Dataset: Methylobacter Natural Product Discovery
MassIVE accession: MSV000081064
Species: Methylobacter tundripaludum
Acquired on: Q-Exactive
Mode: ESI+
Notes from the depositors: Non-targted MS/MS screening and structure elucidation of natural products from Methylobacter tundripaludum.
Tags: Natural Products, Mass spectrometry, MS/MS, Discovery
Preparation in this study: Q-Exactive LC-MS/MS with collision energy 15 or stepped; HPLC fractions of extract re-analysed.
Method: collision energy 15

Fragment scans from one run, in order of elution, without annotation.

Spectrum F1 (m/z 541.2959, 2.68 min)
**Abundant [over 40%]** 283.1512 301.1616 315.1777
**Less abundant [10 to 40%]** 195.0991 207.0992 269.1358
**Low abundance [up to 10%]** 165.0886 177.0885 227.1255 239.1255 271.1512 541.2961

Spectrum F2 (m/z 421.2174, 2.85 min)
**Abundant [over 40%]** 359.1808 391.2070
**Less abundant [10 to 40%]** 421.2177
**Low abundance [up to 10%]** 205.0812

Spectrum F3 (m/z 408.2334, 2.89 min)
**Abundant [over 40%]** 348.2125 360.2124 378.2230
**Less abundant [10 to 40%]** 408.2335
**Low abundance [up to 10%]** 348.1845

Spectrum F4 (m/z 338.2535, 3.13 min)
**Abundant [over 40%]** 245.0922
**Less abundant [10 to 40%]** 297.1670
**Low abundance [up to 10%]** 101.0598 130.0651 164.0057 174.0550 203.0816 232.9282 293.1958 297.0188 297.0789 297.1124 297.1206 297.1288 315.0298 317.1224 318.1302 320.1856 338.2519

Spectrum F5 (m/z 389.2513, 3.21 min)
**Abundant [over 40%]** 389.2513
**Low abundance [up to 10%]** 130.0653 348.1897 371.1510

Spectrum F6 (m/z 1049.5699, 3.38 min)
**Abundant [over 40%]** 463.2922 853.4467
**Less abundant [10 to 40%]** 558.2568 570.2565 719.4095 754.3774 766.3780 865.4467 884.4611 1020.5412 1032.5430
**Low abundance [up to 10%]** 257.1245 296.1966 462.2792 475.2923 476.2946 528.7404 529.2413 732.4133 771.3744 855.4523 866.4500 919.3030 1002.5278 1018.9426 1019.4008 1019.4494 1031.4893

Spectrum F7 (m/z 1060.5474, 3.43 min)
**Abundant [over 40%]** 853.4470
**Less abundant [10 to 40%]** 558.2567 754.3782 1000.5151
**Low abundance [up to 10%]** 257.1245 296.1966 302.1383 313.2230 424.1833 424.2559 430.1978 447.2242 503.2980 540.2457 552.3144 569.3417 655.3091 726.3834 737.3513 759.4160 762.3761 825.4514 836.4194 870.4732 893.4601 999.5303 1017.5415 1060.5317

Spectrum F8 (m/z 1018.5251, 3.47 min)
**Abundant [over 40%]** 461.2762 558.2566 754.3781 853.4466
**Less abundant [10 to 40%]** 257.1245 717.3939 1000.5103 1018.5181
**Low abundance [up to 10%]** 168.0657 296.1237 296.1964 302.1382 424.1831 424.2558 430.1977 447.2241 540.2457 552.3145 589.3349 655.3094 699.3834 726.3835 737.3518 825.4510 836.4200 869.4411 883.4569 988.9724

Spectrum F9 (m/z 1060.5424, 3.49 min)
**Abundant [over 40%]** 853.4467 943.4546 1060.5327
**Less abundant [10 to 40%]** 558.2566 754.3781 854.4496 1000.5147
**Low abundance [up to 10%]** 257.1245 296.1965 302.1386 313.2229 424.2560 430.1978 447.2243 461.2763 503.2981 552.3151 559.2592 600.2664 755.3815 762.3763 790.3712 796.3874 825.4507 836.4203 895.4581 1017.5424 1042.5197

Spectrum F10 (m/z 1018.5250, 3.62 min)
**Abundant [over 40%]** 461.2763 558.2567 754.3782 853.4467
**Less abundant [10 to 40%]** 257.1245 717.3939
**Low abundance [up to 10%]** 168.0657 197.1287 296.1237 296.1964 302.1383 424.1833 424.2559 430.1978 447.2243 540.2457 541.2298 552.3148 571.3242 589.3353 655.3094 699.3832 726.3832 737.3510 825.4513 836.4204 1000.5144 1018.5247

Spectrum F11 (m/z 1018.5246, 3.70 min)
**Abundant [over 40%]** 461.2763 558.2567 754.3782 853.4470
**Less abundant [10 to 40%]** 430.1977 717.3939
**Low abundance [up to 10%]** 168.0657 197.1285 257.1245 296.1238 296.1964 302.1383 424.1831 424.2559 447.2242 540.2454 541.2297 552.3145 571.3246 589.3352 655.3093 699.3831 726.3831 737.3516 825.4516 836.4198 1000.5150 1018.5257

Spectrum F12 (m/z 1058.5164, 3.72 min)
**Abundant [over 40%]** 1058.5187
**Less abundant [10 to 40%]** 941.4390 1040.5071
**Low abundance [up to 10%]** 617.2623 856.3781 893.4623 942.4431
